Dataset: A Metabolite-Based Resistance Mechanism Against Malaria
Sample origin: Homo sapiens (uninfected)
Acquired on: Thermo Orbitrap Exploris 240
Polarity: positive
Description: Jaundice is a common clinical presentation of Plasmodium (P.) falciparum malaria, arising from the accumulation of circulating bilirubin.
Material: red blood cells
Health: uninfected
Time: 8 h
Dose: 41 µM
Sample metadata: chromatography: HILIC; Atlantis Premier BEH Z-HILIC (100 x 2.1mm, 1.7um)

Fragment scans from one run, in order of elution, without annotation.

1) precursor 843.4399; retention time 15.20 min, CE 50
773.4320 : 100%

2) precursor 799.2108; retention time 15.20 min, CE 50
422.0014 : 76%
488.5181 : 75%
665.3524 : 100%
790.4241 : 88%

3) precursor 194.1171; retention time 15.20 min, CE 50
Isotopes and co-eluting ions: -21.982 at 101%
58.0651 : 35%
88.8933 : 18%
107.0497 : 24%
135.0442 : 100%
194.1180 : 68%

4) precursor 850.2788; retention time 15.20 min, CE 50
989.1645 : 100%
1764.0271 : 97%

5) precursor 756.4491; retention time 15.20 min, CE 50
80.0225 : 26%
84.0806 : 59%
86.0962 : 49%
110.0715 : 100%
120.0811 : 44%
129.1028 : 27%
356.2227 : 26%

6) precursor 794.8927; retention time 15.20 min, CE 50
110.0712 : 100%
123.0125 : 81%
273.8744 : 84%
449.7195 : 82%

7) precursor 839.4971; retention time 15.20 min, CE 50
110.0714 : 100%
120.0809 : 50%
129.1027 : 51%
665.4731 : 34%

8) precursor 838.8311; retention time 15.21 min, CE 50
96.2445 : 46%
110.0711 : 100%
120.0803 : 85%
233.1236 : 38%

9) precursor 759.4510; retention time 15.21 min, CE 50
464.3015 : 90%
471.0268 : 80%
513.6235 : 100%
516.7177 : 78%
568.2751 : 77%
584.9918 : 90%
600.3155 : 75%
608.3206 : 89%
664.1509 : 91%

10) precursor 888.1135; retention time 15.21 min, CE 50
93.0446 : 37%
110.0714 : 100%
126.0801 : 37%
129.1022 : 80%
322.8530 : 36%
331.2709 : 48%
431.2879 : 37%
505.2684 : 37%

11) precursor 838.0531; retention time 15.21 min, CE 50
94.1058 : 67%
110.0713 : 100%
194.7770 : 67%
199.8368 : 67%
203.1255 : 64%
224.8764 : 73%
355.1814 : 74%
531.2291 : 68%
566.4779 : 81%
590.2629 : 98%

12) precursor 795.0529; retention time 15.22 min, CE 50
103.8747 : 85%
155.1433 : 94%
246.9896 : 100%
403.4880 : 86%

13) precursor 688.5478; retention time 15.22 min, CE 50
84.0806 : 100%
86.0962 : 78%
110.0712 : 89%
173.1909 : 43%

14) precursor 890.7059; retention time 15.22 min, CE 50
400.1616 : 28%
445.2095 : 27%
466.2776 : 29%
467.1897 : 37%
484.2845 : 22%
524.2476 : 24%
553.3112 : 51%
554.2922 : 21%
637.3398 : 30%
654.3602 : 100%
655.3601 : 33%
656.3694 : 30%
749.4375 : 24%
759.9082 : 21%
767.4415 : 98%
768.4371 : 37%
772.4258 : 32%
772.9219 : 21%
773.4249 : 21%
807.4365 : 25%
813.4148 : 24%
866.5104 : 47%

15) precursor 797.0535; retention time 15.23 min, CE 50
407.2077 : 32%
448.2651 : 24%
467.1913 : 33%
476.2632 : 26%
538.2267 : 32%
553.3148 : 47%
613.3658 : 31%
653.3563 : 31%
654.3585 : 100%
655.3547 : 30%
695.3687 : 30%
767.4463 : 82%
768.4368 : 42%
769.4658 : 44%

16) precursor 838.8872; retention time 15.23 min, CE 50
94.8684 : 44%
110.0718 : 100%
118.9381 : 40%
120.0811 : 41%

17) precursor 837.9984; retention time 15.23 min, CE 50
108.9277 : 61%
110.0717 : 100%
286.0447 : 66%
292.9012 : 68%

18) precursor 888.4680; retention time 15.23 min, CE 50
110.0715 : 100%
114.0101 : 38%
120.0808 : 49%
129.1031 : 40%
305.8117 : 33%

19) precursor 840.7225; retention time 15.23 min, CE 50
466.2782 : 48%
553.3029 : 46%
654.3620 : 100%
693.3764 : 50%
728.3828 : 38%
767.4429 : 81%
813.4291 : 37%
835.1863 : 43%

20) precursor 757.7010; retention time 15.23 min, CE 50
457.2385 : 100%

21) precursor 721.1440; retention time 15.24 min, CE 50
436.9990 : 86%
475.3903 : 90%
536.6249 : 100%
548.9423 : 74%
573.8723 : 75%
583.6705 : 70%

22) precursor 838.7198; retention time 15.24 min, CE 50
91.9574 : 32%
105.0999 : 33%
110.0714 : 100%
129.1021 : 62%

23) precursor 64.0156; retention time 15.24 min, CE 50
41.9793 : 78%
42.9771 : 100%
53.2795 : 91%
55.1655 : 79%

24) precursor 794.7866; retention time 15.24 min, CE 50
138.9170 : 85%
228.4348 : 100%
436.4854 : 66%

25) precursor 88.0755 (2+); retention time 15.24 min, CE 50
40.1703 : 8%
43.0178 : 21%
44.6150 : 10%
45.6164 : 10%
68.0158 : 9%
70.0650 : 60%
71.0493 : 10%
74.1927 : 8%
88.0756 : 100%
135.5729 : 8%
155.1826 : 9%
162.2162 : 8%
175.3142 : 8%

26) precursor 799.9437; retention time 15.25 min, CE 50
478.6429 : 71%
553.3220 : 59%
634.3408 : 58%
767.4363 : 100%

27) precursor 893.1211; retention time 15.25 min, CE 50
449.4156 : 94%
767.4521 : 100%

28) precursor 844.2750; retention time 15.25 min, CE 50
481.9958 : 84%
732.3961 : 95%
749.4161 : 86%
767.4398 : 100%

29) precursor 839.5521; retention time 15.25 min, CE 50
110.0715 : 100%
120.0810 : 43%
140.0556 : 24%

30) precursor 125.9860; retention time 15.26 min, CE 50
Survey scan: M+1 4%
56.6407 : 38%
64.3451 : 36%
84.9596 : 77%
108.0445 : 100%
116.8331 : 38%

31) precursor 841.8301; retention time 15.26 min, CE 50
400.1628 : 24%
400.3828 : 20%
467.1867 : 27%
497.2152 : 23%
513.2691 : 22%
524.2493 : 25%
538.2251 : 40%
553.3072 : 60%
566.2973 : 20%
612.3716 : 23%
636.3365 : 26%
637.3358 : 25%
654.3596 : 79%
655.3589 : 54%
750.4371 : 33%
761.1104 : 30%
767.4451 : 100%
768.4486 : 57%
833.7993 : 33%

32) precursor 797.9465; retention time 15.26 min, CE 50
413.9198 : 100%
433.9362 : 92%
622.3514 : 97%

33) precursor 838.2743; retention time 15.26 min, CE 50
110.0715 : 100%
243.2060 : 37%
260.8191 : 41%
344.9880 : 36%
386.9888 : 34%

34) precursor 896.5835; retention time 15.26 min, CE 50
537.3372 : 81%
555.2817 : 82%
638.3289 : 74%
767.4613 : 88%
834.5625 : 100%
864.4487 : 93%

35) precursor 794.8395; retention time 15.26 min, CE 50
93.7963 : 96%
94.4516 : 83%
110.0715 : 99%
228.4375 : 85%
232.7820 : 100%

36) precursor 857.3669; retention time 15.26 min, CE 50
955.9686 : 74%
4972.6992 : 100%

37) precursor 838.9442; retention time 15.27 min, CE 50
419.0956 : 100%
768.3420 : 94%

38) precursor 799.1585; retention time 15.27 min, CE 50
446.9014 : 88%
741.7452 : 100%

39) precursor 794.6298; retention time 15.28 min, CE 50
101.9624 : 80%
122.9032 : 78%
504.3095 : 100%
551.8097 : 99%
587.7072 : 98%
758.6374 : 95%

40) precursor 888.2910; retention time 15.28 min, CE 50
96.3105 : 25%
110.0714 : 100%
129.1024 : 29%
228.4128 : 27%
471.3712 : 23%

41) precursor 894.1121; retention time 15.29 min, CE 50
430.2607 : 74%
634.0032 : 92%
654.3679 : 100%

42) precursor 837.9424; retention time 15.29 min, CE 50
96.0433 : 89%
110.0716 : 100%
121.0156 : 78%
149.0895 : 82%

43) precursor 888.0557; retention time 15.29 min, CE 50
110.0715 : 100%
127.0982 : 39%
129.1030 : 49%
401.0207 : 43%
489.2990 : 39%
582.8878 : 48%

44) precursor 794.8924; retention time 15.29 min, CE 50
94.0642 : 95%
110.0710 : 97%
259.2137 : 100%
375.3334 : 93%
431.6551 : 91%

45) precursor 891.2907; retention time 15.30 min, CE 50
400.1607 : 28%
417.2161 : 33%
441.1981 : 28%
466.2812 : 25%
467.1865 : 25%
476.2603 : 24%
494.2625 : 24%
524.2405 : 33%
553.3205 : 44%
654.3573 : 96%
655.3606 : 46%
729.4190 : 27%
749.4385 : 36%
767.4410 : 100%
768.4491 : 39%
772.4229 : 28%
772.9261 : 31%
813.4182 : 26%
820.4785 : 32%
821.4798 : 27%
831.4636 : 25%
866.5082 : 32%

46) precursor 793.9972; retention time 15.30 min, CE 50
90.0056 : 79%
129.1018 : 100%
137.1534 : 80%
410.2271 : 78%

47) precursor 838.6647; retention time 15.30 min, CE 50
110.0715 : 100%
120.0814 : 27%
154.3018 : 26%
166.3353 : 26%
208.4679 : 26%
228.4293 : 32%
319.7427 : 24%

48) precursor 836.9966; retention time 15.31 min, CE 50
110.0710 : 100%
228.4216 : 65%
287.8542 : 39%

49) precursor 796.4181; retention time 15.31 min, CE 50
546.2679 : 69%
654.3531 : 100%

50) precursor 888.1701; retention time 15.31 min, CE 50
110.0714 : 100%
120.0810 : 31%
129.1027 : 36%
184.9222 : 29%
588.6761 : 28%

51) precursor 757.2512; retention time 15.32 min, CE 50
637.3215 : 78%
654.3542 : 100%

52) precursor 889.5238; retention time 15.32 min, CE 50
468.2692 : 89%
790.4718 : 100%

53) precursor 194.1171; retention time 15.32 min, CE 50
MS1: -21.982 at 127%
58.0650 : 38%
135.0438 : 100%
190.8410 : 20%
194.1172 : 50%

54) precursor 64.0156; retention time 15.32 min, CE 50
41.8982 : 100%
49.5969 : 95%

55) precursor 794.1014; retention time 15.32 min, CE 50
110.0712 : 100%
276.1841 : 72%
521.0175 : 71%
614.5119 : 68%

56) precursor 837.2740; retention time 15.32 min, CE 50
94.7555 : 39%
110.0714 : 100%
129.1026 : 80%
156.5542 : 45%
156.6097 : 44%
196.8376 : 50%
228.4246 : 53%
258.6153 : 39%

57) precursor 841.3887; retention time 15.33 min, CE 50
445.2090 : 21%
467.1900 : 38%
524.2479 : 21%
536.2869 : 20%
538.2285 : 35%
553.3048 : 54%
636.8502 : 21%
654.3557 : 92%
655.3605 : 31%
656.3679 : 28%
726.3858 : 20%
749.4414 : 34%
750.4362 : 19%
767.4393 : 100%
768.4490 : 38%
772.4293 : 40%
772.9279 : 24%
773.4216 : 23%
795.4189 : 20%
813.4158 : 24%
814.4174 : 22%
820.4844 : 29%

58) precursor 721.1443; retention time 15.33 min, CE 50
446.7195 : 100%

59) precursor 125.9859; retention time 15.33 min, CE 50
54.0156 : 36%
84.9596 : 53%
108.0446 : 100%
120.1363 : 41%

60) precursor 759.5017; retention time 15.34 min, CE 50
747.0431 : 100%

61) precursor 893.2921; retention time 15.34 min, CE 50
442.4235 : 100%

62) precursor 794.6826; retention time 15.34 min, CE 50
118.6067 : 81%
130.6232 : 72%
240.3180 : 100%
382.9370 : 86%

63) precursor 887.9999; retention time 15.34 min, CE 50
104.0633 : 43%
110.0714 : 100%
120.0809 : 70%
180.8444 : 34%
758.8142 : 34%
